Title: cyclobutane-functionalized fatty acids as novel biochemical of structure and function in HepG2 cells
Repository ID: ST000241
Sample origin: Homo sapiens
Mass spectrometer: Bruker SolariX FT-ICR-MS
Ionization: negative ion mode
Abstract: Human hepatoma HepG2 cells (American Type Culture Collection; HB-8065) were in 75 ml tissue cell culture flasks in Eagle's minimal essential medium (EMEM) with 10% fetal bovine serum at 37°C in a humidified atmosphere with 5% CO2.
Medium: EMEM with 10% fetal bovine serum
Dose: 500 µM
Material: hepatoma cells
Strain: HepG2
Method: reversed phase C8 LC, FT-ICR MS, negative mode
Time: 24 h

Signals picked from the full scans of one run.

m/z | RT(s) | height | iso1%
852.552 | 1537 | 5.4e5 | -
726.491 | 1537 | 3.3e5 | 41
687.482 | 1537 | 2.6e5 | -
717.501 | 1537 | 2.3e5 | -
1277.757 | 1538 | 3.2e5 | 60
1455.969 | 1538 | 3.2e5 | 96
748.495 | 1538 | 1.7e5 | -
1251.744 | 1539 | 2.0e5 | -
752.505 | 1540 | 8.5e5 | -
246.850 | 1540 | 5.0e5 | -
1005.763 | 1540 | 4.0e5 | -
1024.626 | 1540 | 3.9e5 | 80
1025.218 | 1541 | 6.4e5 | 82
740.471 | 1541 | 1.8e5 | -
1457.976 | 1542 | 1.9e5 | -
740.506 | 1543 | 9.4e6 | 43
246.850 | 1543 | 5.7e5 | 39
753.509 | 1543 | 3.9e5 | -
826.538 | 1545 | 1.2e6 | -
1001.733 | 1545 | 6.3e5 | -
886.592 | 1545 | 3.2e5 | -
1006.767 | 1545 | 2.9e5 | 50
1481.975 | 1545 | 2.5e5 | 86
1532.998 | 1545 | 1.9e5 | -
812.523 | 1545 | 1.3e6 | 50
808.490 | 1545 | 1.8e5 | -
789.564 | 1547 | 5.0e5 | -
1054.635 | 1547 | 2.7e5 | 61
722.496 | 1547 | 2.1e5 | -
1027.747 | 1548 | 1.1e6 | 77
1002.737 | 1548 | 4.0e5 | -
815.578 | 1548 | 3.2e5 | 32
747.548 | 1549 | 1.8e6 | -
778.519 | 1549 | 2.8e5 | -
788.561 | 1550 | 9.4e5 | -
1032.781 | 1550 | 8.0e5 | -
1065.736 | 1550 | 2.0e5 | -
860.578 | 1550 | 1.8e5 | 64
790.561 | 1550 | 1.7e5 | -
814.575 | 1551 | 4.3e5 | -
887.596 | 1551 | 1.9e5 | -
699.481 | 1551 | 1.7e5 | -
790.519 | 1553 | 5.0e6 | 53
1031.778 | 1553 | 1.1e6 | -
748.511 | 1553 | 3.0e5 | -
1532.998 | 1553 | 2.0e5 | -
978.642 | 1553 | 6.5e5 | 65
610.530 | 1553 | 5.5e5 | 40
816.533 | 1553 | 3.3e5 | 58
263.523 | 1553 | 3.0e5 | 48
748.551 | 1554 | 9.0e5 | 31
689.521 | 1554 | 3.6e5 | 57
647.453 | 1555 | 2.8e5 | -
590.513 | 1556 | 4.7e5 | -
1004.656 | 1556 | 3.9e5 | 58
352.627 | 1556 | 2.5e5 | -
905.682 | 1556 | 1.7e5 | -
1029.763 | 1557 | 1.4e6 | -
891.571 | 1558 | 1.8e5 | -
563.495 | 1559 | 1.4e6 | 44
589.509 | 1559 | 1.0e6 | -
703.496 | 1559 | 2.2e5 | -
673.467 | 1560 | 5.0e5 | 38
636.545 | 1560 | 2.0e5 | 48
1057.739 | 1560 | 1.9e5 | 82
352.627 | 1561 | 3.4e5 | -
1030.766 | 1562 | 8.9e5 | -
817.602 | 1562 | 2.1e5 | -
613.493 | 1562 | 7.1e5 | 52
1033.792 | 1562 | 4.8e5 | 80
816.599 | 1562 | 2.2e5 | -
1006.768 | 1562 | 1.9e5 | -
639.508 | 1563 | 2.6e6 | 47
255.523 | 1563 | 5.6e5 | -
1068.650 | 1563 | 4.8e5 | 61
838.538 | 1563 | 3.4e5 | -
702.492 | 1563 | 3.4e5 | -
1753.229 | 1563 | 2.1e5 | -
1507.991 | 1564 | 3.5e5 | 79
740.480 | 1564 | 2.1e5 | -
752.343 | 1565 | 1.0e6 | 37
665.522 | 1565 | 7.1e5 | 54
728.507 | 1566 | 9.1e5 | 40
1055.724 | 1566 | 2.1e5 | -
741.493 | 1566 | 2.0e5 | -
255.523 | 1567 | 8.2e5 | -
962.648 | 1567 | 3.8e5 | 43
1777.225 | 1567 | 2.2e5 | 112
917.585 | 1567 | 2.1e5 | -
1055.776 | 1569 | 7.2e6 | 70
351.955 | 1569 | 4.4e5 | 69
1060.845 | 1571 | 1.9e5 | -
255.857 | 1572 | 4.6e5 | -
800.605 | 1572 | 1.9e5 | 45
1059.806 | 1573 | 3.6e6 | 67
353.299 | 1573 | 2.0e5 | 75
352.627 | 1574 | 3.9e5 | 65
1057.792 | 1575 | 6.4e6 | 64
255.523 | 1575 | 1.3e6 | -
1018.670 | 1575 | 1.9e5 | -
1050.694 | 1575 | 1.7e5 | 76
1470.040 | 1576 | 1.8e5 | -
383.278 | 1577 | 3.6e5 | 49
1099.232 | 1577 | 3.4e5 | 104
767.561 | 1577 | 2.0e5 | -
383.264 | 1578 | 2.4e5 | 45
766.520 | 1579 | 2.6e7 | 47
255.523 | 1579 | 1.6e6 | 43
792.534 | 1579 | 1.5e6 | 55
1779.238 | 1579 | 3.4e5 | 106
153.316 | 1579 | 1.8e5 | -
1057.758 | 1579 | 4.0e5 | -
383.278 | 1579 | 3.8e5 | 47
1469.038 | 1579 | 2.2e5 | -
1534.011 | 1580 | 1.6e6 | 93
1483.993 | 1580 | 2.6e5 | -
1560.017 | 1580 | 2.1e5 | 79
834.504 | 1581 | 4.1e5 | -
907.698 | 1582 | 2.2e5 | -
1061.819 | 1583 | 1.4e6 | 59
691.537 | 1584 | 3.0e5 | -
932.699 | 1584 | 2.1e5 | -
1484.998 | 1585 | 2.4e5 | -
1510.007 | 1586 | 4.7e5 | 74
933.712 | 1587 | 7.1e5 | -
692.540 | 1587 | 1.8e5 | -
931.696 | 1588 | 2.8e5 | -
1059.842 | 1588 | 2.5e5 | -
353.299 | 1588 | 1.9e5 | -
247.522 | 1588 | 6.7e5 | -
957.710 | 1588 | 3.0e5 | 56
1194.726 | 1589 | 3.6e5 | 77
818.549 | 1589 | 2.1e5 | -
717.491 | 1590 | 3.4e5 | -
1060.776 | 1590 | 2.0e5 | -
827.082 | 1590 | 1.9e5 | -
934.715 | 1591 | 4.5e5 | -
1032.685 | 1592 | 2.2e6 | 66
986.683 | 1592 | 2.0e5 | -
1446.039 | 1592 | 1.7e5 | -
238.850 | 1594 | 7.1e5 | 43
638.560 | 1594 | 5.6e5 | 39
784.491 | 1594 | 1.7e5 | -
716.507 | 1595 | 1.2e7 | 43
1006.671 | 1595 | 1.4e6 | 51
690.589 | 1595 | 5.5e5 | 57
690.493 | 1595 | 3.2e5 | 43
358.269 | 1595 | 1.7e5 | 54
1445.034 | 1595 | 1.7e5 | -
238.850 | 1596 | 7.7e5 | 39
664.575 | 1596 | 4.4e5 | 56
1433.982 | 1596 | 3.6e5 | 75
1003.749 | 1596 | 2.9e5 | 62
1704.151 | 1596 | 2.3e5 | 81
591.525 | 1596 | 2.0e5 | -
1525.031 | 1596 | 1.9e5 | -
743.560 | 1596 | 1.9e5 | -
1460.002 | 1596 | 1.2e6 | 107
247.856 | 1596 | 6.6e5 | -
667.538 | 1596 | 4.1e5 | 54
781.538 | 1596 | 1.9e5 | -
937.734 | 1596 | 1.9e5 | -
693.552 | 1596 | 1.9e5 | 46
742.521 | 1597 | 2.6e7 | 47
641.523 | 1597 | 5.2e5 | 47
371.277 | 1597 | 3.8e5 | 46
810.505 | 1597 | 3.1e5 | 56
371.265 | 1597 | 2.3e5 | 43
247.522 | 1598 | 1.5e6 | 40
870.643 | 1598 | 1.1e6 | 55
1486.009 | 1598 | 9.6e5 | 95
754.521 | 1598 | 7.4e5 | 56
789.528 | 1598 | 4.2e5 | -
826.086 | 1598 | 3.1e5 | -
935.727 | 1599 | 6.4e5 | 71
1474.014 | 1599 | 2.6e5 | 62
962.744 | 1600 | 1.5e6 | -
780.535 | 1600 | 3.7e5 | -
1659.227 | 1600 | 2.8e5 | 94
1512.020 | 1600 | 2.5e5 | 79
780.373 | 1601 | 1.3e6 | 47
1685.237 | 1601 | 2.3e5 | 79
814.539 | 1601 | 2.1e5 | -
961.769 | 1602 | 2.0e5 | -
1016.691 | 1603 | 5.5e5 | 61
1038.770 | 1603 | 1.7e5 | -
844.629 | 1604 | 4.4e5 | 61
1661.240 | 1604 | 2.2e5 | 60
1005.764 | 1604 | 1.9e5 | -
788.524 | 1605 | 9.1e5 | -
1657.217 | 1605 | 2.0e5 | 75
1034.700 | 1605 | 1.9e5 | -
990.677 | 1605 | 9.8e5 | 73
985.740 | 1606 | 1.5e6 | 68
1011.753 | 1606 | 5.3e5 | 59
1173.245 | 1606 | 4.7e5 | 101
975.755 | 1606 | 2.0e5 | -
959.726 | 1607 | 2.0e6 | 59
1037.766 | 1607 | 2.5e5 | -
751.514 | 1607 | 1.9e5 | -
1008.687 | 1607 | 1.9e5 | -
854.649 | 1608 | 3.9e5 | 55
998.719 | 1608 | 2.4e5 | -
678.589 | 1609 | 2.5e5 | 52
1023.728 | 1610 | 1.9e5 | 90
959.698 | 1610 | 1.7e5 | -
963.757 | 1611 | 1.5e6 | -
997.715 | 1611 | 3.6e5 | -
828.635 | 1613 | 5.6e5 | 53
652.575 | 1613 | 1.8e5 | 68
961.741 | 1613 | 2.4e6 | -
964.760 | 1613 | 9.3e5 | 41
1020.686 | 1613 | 6.3e5 | 54
842.605 | 1614 | 1.9e5 | -
329.949 | 1615 | 2.2e5 | -
973.740 | 1617 | 2.2e5 | 48
858.644 | 1619 | 3.0e5 | 53
999.730 | 1619 | 1.9e5 | -
1040.785 | 1620 | 2.2e5 | -
977.771 | 1621 | 2.0e5 | 83
338.622 | 1623 | 2.8e5 | -
1739.269 | 1623 | 1.7e5 | -
1004.691 | 1623 | 2.9e5 | 65
990.727 | 1623 | 2.1e5 | -
330.284 | 1624 | 3.8e5 | -
694.611 | 1624 | 1.9e5 | -
990.744 | 1625 | 5.1e5 | -
1030.757 | 1625 | 1.7e5 | -
989.708 | 1625 | 1.7e5 | -
794.550 | 1626 | 6.4e5 | -
329.278 | 1626 | 4.7e5 | 65
1039.782 | 1626 | 3.1e5 | -
990.820 | 1626 | 2.3e5 | -
1013.768 | 1627 | 6.5e6 | 64
692.605 | 1627 | 1.6e6 | 45
337.950 | 1627 | 3.8e5 | 54
987.755 | 1628 | 7.8e6 | 65
666.590 | 1630 | 5.9e5 | 56
795.553 | 1630 | 3.4e5 | -
1539.045 | 1630 | 2.5e5 | 51
842.649 | 1630 | 1.9e5 | 66
988.729 | 1631 | 4.1e5 | -
769.558 | 1631 | 3.0e5 | -
1711.242 | 1631 | 2.7e5 | 103
1004.745 | 1631 | 2.4e5 | 53
768.536 | 1632 | 7.9e6 | 51
1034.700 | 1632 | 8.6e5 | 63
256.194 | 1632 | 4.7e5 | 47
1538.042 | 1632 | 2.4e5 | -
988.712 | 1632 | 1.8e5 | -
1737.247 | 1632 | 1.8e5 | 112
1247.258 | 1633 | 3.2e5 | -
836.519 | 1633 | 1.9e5 | -
1740.261 | 1633 | 1.7e5 | 95
808.403 | 1634 | 1.5e6 | 43
730.522 | 1634 | 5.1e5 | 47
991.785 | 1635 | 5.6e6 | 69
756.537 | 1635 | 3.4e5 | 50
771.545 | 1635 | 2.1e5 | -
1018.835 | 1635 | 1.7e5 | -
338.622 | 1636 | 3.0e5 | -
330.956 | 1636 | 2.2e5 | 34
992.743 | 1636 | 1.8e5 | -
872.658 | 1637 | 5.3e5 | 55
1248.258 | 1637 | 4.0e5 | 99
1015.735 | 1637 | 2.1e5 | -
1003.785 | 1638 | 4.0e5 | -
1015.783 | 1639 | 5.9e6 | 73
1006.759 | 1639 | 2.1e5 | 78
706.620 | 1639 | 2.0e5 | -
1001.770 | 1640 | 3.7e5 | 50
1016.755 | 1640 | 3.3e5 | -
338.622 | 1640 | 3.0e5 | 78
989.770 | 1640 | 9.9e6 | 68
329.950 | 1640 | 6.1e5 | 65
1015.815 | 1640 | 4.3e5 | 71
1018.707 | 1640 | 3.3e5 | 57
1027.783 | 1640 | 2.5e5 | -
820.564 | 1643 | 3.4e5 | 55
1006.803 | 1644 | 1.7e5 | -
776.525 | 1645 | 1.9e6 | 51
802.539 | 1646 | 7.9e5 | 48
1041.797 | 1646 | 5.6e5 | 80
750.511 | 1646 | 4.7e5 | 54
1044.816 | 1646 | 4.1e5 | -
680.605 | 1647 | 4.4e5 | 64
856.665 | 1648 | 3.4e5 | 61
1018.803 | 1648 | 2.5e6 | 36
1004.788 | 1648 | 2.7e5 | 85
339.294 | 1648 | 2.1e5 | 63
863.674 | 1648 | 2.0e5 | -
991.816 | 1650 | 3.8e5 | -
993.743 | 1650 | 3.5e5 | 76
330.622 | 1650 | 3.2e5 | -
992.759 | 1650 | 3.0e5 | -
1019.765 | 1650 | 2.3e5 | -
991.832 | 1650 | 2.0e5 | -
991.739 | 1650 | 1.7e5 | 81
1017.799 | 1651 | 3.8e6 | -
891.703 | 1654 | 7.1e5 | 66
671.068 | 1654 | 1.8e5 | -
865.690 | 1655 | 4.8e5 | 58
782.551 | 1655 | 1.7e5 | -
967.730 | 1655 | 1.7e5 | -
1045.826 | 1656 | 3.3e5 | -
1043.812 | 1657 | 6.2e5 | -
1029.798 | 1657 | 3.7e5 | 75
1021.821 | 1657 | 1.7e5 | -
1031.814 | 1658 | 3.2e5 | -
1046.831 | 1658 | 2.4e5 | -
1022.776 | 1658 | 2.1e5 | -
1020.816 | 1659 | 4.4e5 | -
1321.268 | 1659 | 1.9e5 | 98
1032.817 | 1661 | 2.7e5 | -
919.733 | 1662 | 2.0e6 | -
894.723 | 1662 | 5.7e5 | -
836.432 | 1663 | 1.8e6 | 42
694.620 | 1663 | 8.0e5 | 51
943.731 | 1663 | 4.5e5 | -
918.721 | 1663 | 4.2e5 | -
969.745 | 1664 | 4.1e5 | 86
995.760 | 1665 | 4.2e5 | 81
944.735 | 1665 | 3.0e5 | -
917.717 | 1666 | 5.3e5 | -
1021.772 | 1667 | 2.3e5 | -
955.707 | 1669 | 2.5e5 | 93
718.506 | 1670 | 5.5e5 | -
997.775 | 1670 | 3.8e5 | -
933.748 | 1673 | 2.2e5 | 77
718.502 | 1674 | 6.6e5 | -
718.494 | 1674 | 3.2e5 | -
770.551 | 1674 | 1.0e6 | 49
1464.031 | 1675 | 3.3e5 | -
1646.254 | 1676 | 2.3e5 | -
1619.232 | 1676 | 2.1e5 | -
718.484 | 1676 | 2.0e5 | -
1593.211 | 1676 | 1.9e5 | 88
893.719 | 1677 | 1.0e6 | -
920.736 | 1678 | 1.2e6 | -
744.554 | 1678 | 3.4e5 | 55
1465.035 | 1678 | 2.8e5 | 58
239.856 | 1678 | 2.8e5 | -
1439.016 | 1678 | 2.7e5 | 48
744.511 | 1678 | 1.9e5 | -
895.726 | 1678 | 1.8e5 | -
745.523 | 1678 | 1.8e5 | -
719.526 | 1679 | 4.6e6 | 25
744.537 | 1680 | 4.8e6 | 46
998.778 | 1680 | 2.5e5 | -
1438.014 | 1681 | 3.0e5 | -
248.194 | 1681 | 2.6e5 | 46
718.523 | 1682 | 1.1e7 | -
239.521 | 1682 | 6.7e5 | -
1648.269 | 1682 | 2.6e5 | 88
359.277 | 1682 | 1.7e5 | 46
1622.251 | 1683 | 3.3e5 | -
1023.788 | 1683 | 1.9e5 | -
718.547 | 1683 | 3.2e5 | -
1395.280 | 1683 | 2.1e5 | 98
1595.223 | 1683 | 2.0e5 | 99
947.762 | 1684 | 5.1e6 | 69
315.945 | 1684 | 3.1e5 | 61
921.749 | 1685 | 2.1e6 | 69
1621.246 | 1685 | 4.1e5 | -
1647.265 | 1685 | 3.6e5 | -
950.772 | 1685 | 3.2e5 | -
1645.249 | 1685 | 2.0e5 | -
718.490 | 1685 | 1.8e5 | -
1623.254 | 1686 | 2.2e5 | -
945.747 | 1688 | 1.8e6 | 64
1620.236 | 1688 | 1.9e5 | -
1673.271 | 1688 | 1.8e5 | 77
971.761 | 1689 | 1.0e6 | 71
865.465 | 1689 | 5.4e5 | 24
864.462 | 1691 | 1.2e6 | -
959.762 | 1691 | 1.7e5 | 61
935.763 | 1692 | 2.4e5 | 51
828.554 | 1694 | 1.8e5 | -
961.777 | 1695 | 2.6e5 | -
796.566 | 1695 | 1.7e5 | -
921.723 | 1696 | 2.2e5 | -
973.777 | 1697 | 2.5e6 | 67
949.769 | 1698 | 1.3e6 | -
947.735 | 1698 | 4.0e5 | 66
999.790 | 1698 | 3.4e5 | 82
921.775 | 1700 | 1.8e5 | -
1001.804 | 1701 | 2.6e5 | 80
1469.296 | 1702 | 2.1e5 | 112
976.795 | 1703 | 4.8e5 | 34
887.709 | 1710 | 6.4e6 | 57
295.924 | 1710 | 3.6e5 | -
888.736 | 1713 | 2.5e5 | -
296.258 | 1713 | 2.1e5 | -
890.718 | 1714 | 3.3e5 | -
1001.806 | 1718 | 4.3e5 | 72
892.491 | 1718 | 3.8e5 | 55
975.792 | 1719 | 1.1e6 | 71
949.778 | 1721 | 7.6e5 | 72
1545.308 | 1721 | 2.1e5 | -
901.724 | 1722 | 2.5e5 | 55
